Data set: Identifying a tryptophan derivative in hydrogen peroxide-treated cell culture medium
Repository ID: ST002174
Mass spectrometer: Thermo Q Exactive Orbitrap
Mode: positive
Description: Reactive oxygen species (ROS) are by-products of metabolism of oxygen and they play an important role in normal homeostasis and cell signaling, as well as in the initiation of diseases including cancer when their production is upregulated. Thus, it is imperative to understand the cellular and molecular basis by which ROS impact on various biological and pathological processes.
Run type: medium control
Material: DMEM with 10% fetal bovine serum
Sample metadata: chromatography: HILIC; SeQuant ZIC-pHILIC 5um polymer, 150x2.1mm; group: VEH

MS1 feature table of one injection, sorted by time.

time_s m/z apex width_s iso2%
1485 380.8989 1.3e7 32 2
1485 128.9270 2.6e6 10 -
1485 778.8283 2.4e6 27 -
1485 884.7922 2.2e6 23 5
1485 663.8459 1.2e6 28 -
1485 705.8368 1.1e6 27 -
1485 590.8548 9.5e5 27 -
1485 129.0329 7.6e5 8 -
1485 579.8638 6.4e5 30 -
1485 873.8009 6.1e5 23 -
1485 559.8545 5.3e5 27 -
1485 234.8506 4.8e5 23 -
1485 168.9051 4.4e5 31 -
1485 720.7733 4.3e5 25 -
1495 128.8732 4.4e5 14 -
1506 128.9801 7.6e5 10 -
1529 144.9272 1.6e6 13 5
1543 216.8672 6.2e5 25 -
1545 94.9300 1.6e7 11 -
1546 176.8748 1.9e7 19 22
1546 96.9281 2.6e6 22 -
1546 138.9192 6.6e5 22 -
1547 250.0503 2.0e6 44 -
1547 276.8307 1.1e6 16 24
1547 232.8411 7.7e5 16 -
1547 314.7864 6.9e5 16 -
1547 376.7866 4.9e5 16 32
1547 338.8309 3.9e5 16 26
1552 160.9010 5.8e6 29 14
1552 78.9562 1.8e6 36 -
1552 298.8125 4.2e5 29 -
1576 144.9273 7.9e5 28 -
1699 213.0979 4.9e5 145 -
